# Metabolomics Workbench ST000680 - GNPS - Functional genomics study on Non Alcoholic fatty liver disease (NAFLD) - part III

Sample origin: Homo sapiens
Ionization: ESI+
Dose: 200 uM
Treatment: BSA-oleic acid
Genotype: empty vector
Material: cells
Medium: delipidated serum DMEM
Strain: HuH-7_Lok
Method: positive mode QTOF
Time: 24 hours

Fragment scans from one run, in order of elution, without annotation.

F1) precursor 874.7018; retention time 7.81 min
184.073 11 / 815.698 4 / 816.670 100 / 874.710 23

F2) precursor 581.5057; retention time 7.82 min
121.105 9 / 237.117 3 / 250.254 9 / 299.255 21 / 302.143 21 / 302.155 3 / 303.137 33 / 313.268 49 / 313.284 11 / 325.276 41 / 327.285 25 / 327.297 34 / 361.308 11 / 362.312 4 / 518.459 14 / 563.482 28 / 563.504 100 / 563.540 26 / 563.568 42 / 564.496 43 / 581.497 53

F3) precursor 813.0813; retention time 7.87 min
184.072 79 / 264.268 15 / 265.271 15 / 266.276 5 / 613.605 3 / 614.616 9 / 628.550 3 / 629.602 10 / 630.620 4 / 631.621 9 / 632.626 29 / 650.637 4 / 671.608 2 / 753.595 18 / 794.672 100 / 795.655 4 / 795.690 4

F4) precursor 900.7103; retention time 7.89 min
184.072 8 / 601.515 3 / 815.698 2 / 842.659 100 / 900.708 47

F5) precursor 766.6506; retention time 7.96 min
236.238 7 / 264.267 8 / 339.287 7 / 493.386 2 / 577.511 4 / 581.538 2 / 586.575 2 / 586.600 3 / 588.620 4 / 625.514 88 / 707.511 2 / 766.648 100

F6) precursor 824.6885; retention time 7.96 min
184.073 10 / 397.367 11 / 641.604 7 / 683.595 100 / 765.593 13

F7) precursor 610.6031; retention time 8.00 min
309.244 6 / 311.258 29 / 313.273 20 / 337.275 8 / 339.290 61 / 341.306 21 / 355.071 5 / 575.502 100 / 577.517 2 / 592.597 7 / 593.487 3 / 593.513 4 / 593.541 2 / 603.551 3 / 610.611 9

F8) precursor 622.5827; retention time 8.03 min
236.237 5 / 237.241 6 / 265.252 3 / 266.255 2 / 339.289 38 / 340.292 47 / 530.499 4 / 586.581 4 / 604.540 100

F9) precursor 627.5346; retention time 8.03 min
271.244 1 / 327.289 10 / 328.292 10 / 339.288 14 / 340.291 11 / 341.306 2 / 345.299 1 / 592.537 33 / 610.555 2 / 627.541 100

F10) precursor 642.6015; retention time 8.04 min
339.290 9 / 340.292 28 / 341.295 47 / 342.297 38 / 343.299 18 / 605.540 11 / 606.547 11 / 607.545 100 / 625.554 14 / 640.525 2

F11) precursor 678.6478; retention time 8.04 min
59.065 9 / 184.073 6 / 286.258 2 / 339.294 6 / 340.291 6 / 341.293 6 / 377.299 2 / 378.304 4 / 378.318 3 / 379.311 3 / 580.536 2 / 602.579 4 / 642.542 2 / 642.590 2 / 643.537 4 / 643.557 10 / 660.609 3 / 660.660 4 / 661.441 7 / 661.474 6 / 661.559 19 / 678.644 100

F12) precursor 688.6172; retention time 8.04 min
217.194 2 / 271.243 2 / 289.251 3 / 297.261 4 / 311.257 10 / 313.274 13 / 315.270 8 / 323.273 2 / 337.274 11 / 339.288 37 / 341.294 6 / 343.302 3 / 363.290 8 / 365.305 31 / 367.322 6 / 389.304 19 / 391.317 16 / 415.322 4 / 417.335 5 / 653.547 90 / 671.560 100

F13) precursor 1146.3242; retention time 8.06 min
221.089 3 / 223.066 2 / 267.004 3 / 281.049 3 / 297.080 1 / 341.015 4 / 355.067 11 / 355.085 5 / 369.120 1 / 371.099 17 / 429.084 9 / 445.117 9 / 445.143 3 / 503.108 4 / 519.153 4 / 836.150 2 / 836.177 5 / 895.705 1 / 1095.251 1 / 1111.255 9 / 1111.308 7 / 1146.324 100

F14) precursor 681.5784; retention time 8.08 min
439.204 2 / 440.207 3 / 495.266 6 / 496.270 14 / 551.328 5 / 552.333 18 / 607.389 4 / 608.393 29 / 664.455 100

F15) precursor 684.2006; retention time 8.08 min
73.049 1 / 147.066 2 / 207.036 2 / 221.084 4 / 266.999 2 / 281.052 3 / 295.108 1 / 324.995 1 / 341.018 13 / 355.069 11 / 400.984 2 / 401.007 1 / 429.090 23 / 489.049 1 / 489.070 1 / 649.585 1 / 666.434 1 / 666.467 1 / 666.622 1 / 667.453 1 / 667.487 1 / 684.202 100

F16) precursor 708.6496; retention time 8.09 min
88.076 3 / 88.088 2 / 88.113 38 / 184.078 1 / 185.071 1 / 429.248 1 / 439.197 1 / 495.257 5 / 551.312 2 / 551.333 3 / 604.555 3 / 607.391 5 / 648.465 1 / 648.520 4 / 663.437 7 / 663.464 5 / 675.490 2 / 690.493 1 / 691.465 2 / 691.686 1 / 706.211 1 / 708.645 100

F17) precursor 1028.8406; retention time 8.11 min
149.023 8 / 167.035 2 / 261.149 2 / 279.160 5 / 313.271 3 / 339.290 17 / 391.285 78 / 408.311 3 / 601.602 2 / 603.532 100 / 621.541 11 / 625.518 2 / 638.568 94 / 718.594 2 / 737.591 3 / 951.690 5 / 1011.605 3

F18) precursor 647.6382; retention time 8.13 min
262.253 20 / 263.256 16 / 264.267 2 / 280.263 3 / 281.268 2 / 339.291 3 / 365.305 2 / 555.510 3 / 599.595 2 / 611.594 12 / 629.527 2 / 629.604 100

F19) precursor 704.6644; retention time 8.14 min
59.063 8 / 184.073 8 / 185.074 1 / 185.082 1 / 380.269 1 / 413.341 1 / 603.602 1 / 628.618 2 / 644.512 1 / 646.590 1 / 687.566 1 / 704.662 100

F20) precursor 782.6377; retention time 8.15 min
184.074 8 / 271.243 6 / 322.347 6 / 335.261 4 / 335.335 6 / 363.289 100 / 420.324 79 / 448.363 6 / 486.293 12 / 493.419 3 / 494.363 5 / 599.502 5 / 603.537 5 / 641.582 41 / 723.496 11 / 764.588 7

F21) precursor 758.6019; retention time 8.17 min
184.073 8 / 311.260 2 / 322.348 1 / 335.324 1 / 339.289 26 / 420.323 16 / 448.358 1 / 462.296 2 / 494.353 1 / 617.583 11 / 740.593 2 / 758.593 100

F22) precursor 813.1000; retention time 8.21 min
125.000 4 / 184.073 100 / 185.078 6 / 197.895 4 / 265.276 9 / 266.285 5 / 341.317 5 / 368.404 4 / 607.607 5 / 614.613 5 / 627.522 9 / 628.515 11 / 632.630 65 / 634.652 5 / 650.622 8 / 650.652 37 / 651.622 8 / 651.654 22 / 671.620 7 / 753.527 5 / 777.681 5 / 794.655 5

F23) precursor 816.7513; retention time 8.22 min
125.000 5 / 184.073 100 / 185.076 30 / 798.692 14 / 814.089 7

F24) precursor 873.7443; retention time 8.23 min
184.073 38 / 185.077 7 / 186.079 4 / 786.603 6 / 815.697 100

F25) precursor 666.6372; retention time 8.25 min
313.272 3 / 314.275 4 / 339.288 5 / 340.293 8 / 341.299 9 / 342.308 8 / 343.311 5 / 363.289 3 / 364.292 6 / 365.298 7 / 366.307 6 / 367.310 5 / 392.323 3 / 393.326 2 / 629.544 3 / 630.549 5 / 631.555 100 / 648.625 5 / 649.564 21

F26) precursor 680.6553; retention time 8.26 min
439.202 5 / 495.264 20 / 551.326 24 / 607.389 32 / 663.451 100

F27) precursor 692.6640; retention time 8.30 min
299.273 4 / 300.278 6 / 301.282 3 / 317.285 6 / 318.286 10 / 319.288 4 / 339.289 34 / 340.292 52 / 341.296 31 / 365.301 4 / 366.307 5 / 367.309 4 / 391.319 19 / 392.324 38 / 393.325 35 / 413.268 4 / 414.272 6 / 577.511 4 / 656.567 4 / 657.572 100 / 675.584 94 / 690.399 3

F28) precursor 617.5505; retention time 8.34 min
95.087 1 / 250.252 3 / 251.256 2 / 262.254 2 / 263.256 1 / 313.275 2 / 314.277 5 / 315.280 7 / 316.282 2 / 341.302 2 / 342.308 5 / 343.310 6 / 344.312 3 / 580.535 2 / 581.530 1 / 581.563 1 / 582.541 29 / 599.596 13 / 600.552 2 / 615.630 1 / 617.551 100

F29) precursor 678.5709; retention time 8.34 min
265.248 3 / 311.258 2 / 317.281 3 / 327.290 9 / 339.290 33 / 341.305 7 / 342.306 8 / 343.309 5 / 353.303 7 / 355.284 3 / 365.303 6 / 379.278 10 / 379.319 38 / 391.320 7 / 393.340 4 / 409.329 48 / 573.485 15 / 619.532 4 / 643.559 100 / 660.637 10 / 661.451 6 / 661.569 26

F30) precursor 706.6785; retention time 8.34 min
59.064 100 / 60.067 5 / 60.083 8 / 184.073 49 / 341.301 5 / 382.291 6 / 382.313 5 / 408.332 6 / 409.341 8 / 565.519 6 / 629.526 7 / 689.466 6 / 689.570 5 / 704.356 9

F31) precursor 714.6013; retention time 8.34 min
229.198 2 / 289.248 3 / 297.256 2 / 313.240 2 / 315.276 3 / 339.282 4 / 339.296 1 / 341.296 5 / 363.285 3 / 365.305 14 / 367.314 14 / 369.350 3 / 387.292 4 / 389.298 3 / 391.317 11 / 425.378 1 / 573.464 1 / 661.596 2 / 679.563 39 / 697.489 2 / 697.580 36 / 714.600 100

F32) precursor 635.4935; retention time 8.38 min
248.235 3 / 250.252 7 / 251.252 5 / 262.253 9 / 263.257 9 / 276.268 2 / 579.543 5 / 587.588 3 / 599.596 13 / 616.592 4 / 617.601 100 / 635.498 41

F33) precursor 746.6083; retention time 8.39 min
100.112 10 / 184.073 47 / 313.271 8 / 324.236 5 / 345.209 51 / 346.215 43 / 401.239 14 / 402.240 17 / 430.331 3 / 434.338 5 / 605.545 95 / 626.491 4 / 645.524 7 / 645.561 6 / 685.489 3 / 685.512 5 / 686.508 100 / 744.117 3

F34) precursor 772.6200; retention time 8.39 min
184.073 7 / 325.272 1 / 339.286 12 / 434.340 8 / 434.369 1 / 448.361 1 / 462.301 1 / 490.373 1 / 630.554 1 / 631.565 11 / 631.604 3 / 671.539 1 / 671.576 1 / 671.611 1 / 712.440 1 / 712.512 1 / 754.639 1 / 754.679 1 / 770.122 1 / 772.612 100

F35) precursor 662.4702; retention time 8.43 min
203.176 8 / 263.266 6 / 264.266 5 / 269.223 7 / 271.243 7 / 276.275 5 / 287.239 6 / 289.250 13 / 337.278 8 / 339.288 75 / 341.303 38 / 361.280 10 / 363.287 17 / 407.369 6 / 495.273 5 / 626.646 6 / 627.531 38 / 627.552 13 / 644.572 13 / 644.632 100 / 645.545 41 / 660.399 6

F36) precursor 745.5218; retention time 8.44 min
184.075 7 / 323.220 4 / 327.196 4 / 345.196 8 / 345.211 31 / 401.234 22 / 463.369 2 / 603.527 6 / 604.534 100 / 630.544 15 / 644.600 26 / 663.500 3 / 672.635 3 / 685.419 3 / 685.459 4 / 685.500 77 / 710.585 5

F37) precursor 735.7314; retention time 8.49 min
88.113 21 / 184.073 9 / 185.078 1 / 264.269 2 / 594.574 1 / 612.607 2 / 630.616 16 / 648.628 8 / 700.600 1 / 733.367 1 / 735.733 100

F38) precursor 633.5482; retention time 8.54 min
264.256 4 / 266.283 47 / 267.287 34 / 284.293 8 / 285.296 6 / 294.293 4 / 367.375 5 / 615.624 100

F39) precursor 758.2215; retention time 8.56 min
147.064 1 / 184.072 3 / 207.031 1 / 221.084 3 / 266.999 1 / 281.050 17 / 295.102 1 / 326.972 1 / 341.017 8 / 355.071 5 / 415.035 4 / 429.088 9 / 503.107 13 / 741.197 1 / 755.831 1 / 758.221 100

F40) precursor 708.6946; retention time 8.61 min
59.064 12 / 382.301 1 / 407.327 1 / 408.319 1 / 409.330 3 / 410.334 3 / 411.340 4 / 436.359 1 / 551.335 1 / 602.533 1 / 603.525 4 / 607.398 1 / 632.626 2 / 632.661 1 / 645.639 1 / 650.646 3 / 663.451 3 / 691.464 1 / 708.697 100

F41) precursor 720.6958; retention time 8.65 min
59.063 7 / 177.163 1 / 184.070 1 / 245.187 1 / 339.285 2 / 340.291 3 / 341.298 1 / 419.357 1 / 420.348 2 / 421.354 2 / 423.358 3 / 423.382 1 / 579.530 2 / 605.552 3 / 619.623 2 / 632.622 1 / 644.626 3 / 644.660 1 / 662.651 1 / 685.602 7 / 703.616 8 / 720.693 100

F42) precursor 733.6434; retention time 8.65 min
59.063 35 / 71.062 5 / 102.130 3 / 184.072 100 / 185.074 17 / 418.349 3 / 433.334 3 / 434.342 7 / 435.343 8 / 592.533 6 / 592.604 17 / 632.634 45 / 656.656 5 / 673.623 3 / 674.623 7 / 698.607 20 / 716.574 4 / 731.267 4

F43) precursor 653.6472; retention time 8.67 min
59.064 2 / 249.189 2 / 259.236 2 / 265.266 2 / 266.280 1 / 268.282 2 / 284.298 2 / 285.295 5 / 286.299 2 / 339.314 2 / 383.341 2 / 425.367 5 / 425.397 2 / 617.627 4 / 618.535 1 / 618.568 4 / 633.611 1 / 633.639 3 / 635.590 2 / 635.639 46 / 646.607 2 / 653.649 100

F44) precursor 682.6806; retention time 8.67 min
59.063 8 / 340.290 2 / 382.348 3 / 383.341 3 / 465.394 2 / 496.273 4 / 497.264 5 / 552.320 3 / 552.346 3 / 553.334 14 / 608.393 8 / 609.398 21 / 619.616 6 / 637.622 4 / 646.621 3 / 647.584 17 / 664.641 3 / 665.454 100 / 665.585 15 / 682.671 93

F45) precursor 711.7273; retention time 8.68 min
59.063 15 / 88.112 26 / 383.327 19 / 407.316 6 / 431.299 6 / 431.307 8 / 601.514 12 / 623.486 9 / 624.610 14 / 624.657 5 / 675.543 5 / 676.585 7 / 709.290 10 / 711.736 100

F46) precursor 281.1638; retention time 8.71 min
121.028 5 / 122.032 4 / 123.034 3 / 149.023 61 / 150.026 90 / 151.028 100 / 205.083 4 / 206.088 9 / 207.091 19 / 281.165 23

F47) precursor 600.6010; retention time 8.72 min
177.114 3 / 250.252 17 / 252.267 24 / 264.272 7 / 277.227 2 / 295.236 2 / 309.238 2 / 313.271 7 / 327.273 2 / 327.289 2 / 369.345 2 / 383.320 9 / 415.254 6 / 415.267 3 / 439.362 2 / 453.347 2 / 565.478 2 / 565.507 3 / 565.530 2 / 583.488 11 / 583.540 2 / 600.607 100

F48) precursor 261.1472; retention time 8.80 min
54.994 8 / 88.116 12 / 98.978 100 / 99.979 18 / 141.004 3 / 141.017 6 / 159.001 6 / 159.017 6 / 159.032 16 / 160.035 38 / 201.033 43 / 201.064 4 / 201.078 4 / 243.141 4

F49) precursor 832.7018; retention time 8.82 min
184.071 2 / 223.169 2 / 509.416 1 / 533.419 11 / 535.437 4 / 545.452 3 / 547.471 6 / 549.483 3 / 561.452 11 / 563.461 9 / 573.485 4 / 575.498 20 / 577.515 5 / 587.460 2 / 589.480 2 / 603.522 1 / 689.646 1 / 691.645 11 / 750.604 2 / 797.662 8 / 815.676 7 / 832.692 100

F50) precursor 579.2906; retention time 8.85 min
301.140 100 / 579.290 17

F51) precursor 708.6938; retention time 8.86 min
59.063 6 / 265.252 4 / 409.330 100 / 437.360 7 / 575.501 7 / 603.533 62 / 632.632 2 / 691.583 4

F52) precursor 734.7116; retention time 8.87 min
59.063 9 / 184.073 11 / 292.301 1 / 410.324 1 / 463.389 1 / 491.406 2 / 493.425 1 / 519.437 1 / 534.490 1 / 547.457 1 / 549.486 1 / 632.624 1 / 633.632 4 / 658.647 5 / 676.663 1 / 699.606 1 / 699.641 1 / 717.603 1 / 732.356 1 / 734.708 100

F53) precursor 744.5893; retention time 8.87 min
149.133 2 / 163.149 2 / 197.081 21 / 237.111 3 / 311.290 4 / 339.288 21 / 353.324 2 / 365.306 2 / 367.322 3 / 371.328 6 / 417.343 3 / 419.345 2 / 421.363 4 / 445.366 18 / 603.531 37 / 629.544 2 / 629.570 2 / 645.478 2 / 709.607 84 / 726.665 3 / 727.616 100

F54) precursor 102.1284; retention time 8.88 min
58.068 6 / 60.048 100 / 60.084 24 / 74.098 4 / 84.083 3 / 102.128 93

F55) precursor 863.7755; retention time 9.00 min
545.453 10 / 546.457 18 / 547.470 5 / 548.472 9 / 549.485 5 / 550.488 9 / 563.463 20 / 564.468 35 / 573.484 13 / 574.488 28 / 575.500 25 / 576.505 51 / 590.484 4 / 591.495 6 / 592.497 13 / 603.530 9 / 604.534 22 / 618.515 4 / 810.697 12 / 828.712 100 / 845.735 3 / 846.718 11

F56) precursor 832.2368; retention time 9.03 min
147.065 1 / 184.074 3 / 221.083 2 / 266.996 1 / 281.050 7 / 326.967 1 / 341.016 2 / 355.068 20 / 415.037 2 / 429.087 5 / 503.103 3 / 514.350 1 / 533.416 2 / 559.425 1 / 573.489 2 / 577.121 1 / 601.522 2 / 603.523 1 / 649.510 1 / 772.604 5 / 815.679 1 / 832.235 100

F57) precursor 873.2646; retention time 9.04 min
59.064 5 / 184.073 24 / 311.250 2 / 549.451 2 / 549.472 2 / 573.439 2 / 573.488 2 / 574.488 2 / 575.489 3 / 575.514 6 / 576.494 4 / 591.493 3 / 601.521 8 / 603.537 5 / 604.517 4 / 688.629 2 / 786.569 4 / 786.600 10 / 838.614 2 / 838.682 3 / 855.731 13 / 873.260 100

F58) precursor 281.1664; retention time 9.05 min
121.026 3 / 122.034 3 / 123.034 2 / 149.023 55 / 150.026 80 / 151.028 100 / 205.086 4 / 206.088 7 / 207.090 17 / 281.165 22

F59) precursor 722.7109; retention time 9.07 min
59.063 4 / 265.251 2 / 423.347 100 / 437.360 3 / 451.378 7 / 479.408 2 / 522.522 4 / 575.499 3 / 603.532 52 / 687.612 13 / 704.685 3 / 705.617 5

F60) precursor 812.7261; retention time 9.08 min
184.071 10 / 521.451 37 / 523.469 100 / 538.453 3 / 539.448 4 / 549.484 36 / 551.498 11 / 567.494 5 / 579.524 3 / 627.532 6 / 777.685 8 / 795.698 18 / 812.723 62

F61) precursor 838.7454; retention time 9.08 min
521.453 37 / 523.466 9 / 539.458 4 / 547.468 28 / 549.484 100 / 550.491 3 / 551.495 6 / 565.475 3 / 567.490 3 / 575.499 17 / 576.501 2 / 577.514 28 / 579.519 2 / 605.540 3 / 803.706 26 / 821.716 21 / 838.741 62

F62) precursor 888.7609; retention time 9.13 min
233.190 2 / 339.289 5 / 547.467 9 / 565.479 2 / 571.469 16 / 573.485 13 / 575.500 24 / 589.479 38 / 591.496 6 / 599.499 8 / 601.514 15 / 603.531 38 / 604.537 2 / 605.535 3 / 615.498 2 / 617.510 8 / 619.526 2 / 835.709 8 / 853.722 98 / 870.752 2 / 871.730 8 / 888.758 100

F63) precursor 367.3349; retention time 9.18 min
88.114 100 / 89.117 39 / 322.310 6 / 367.339 35
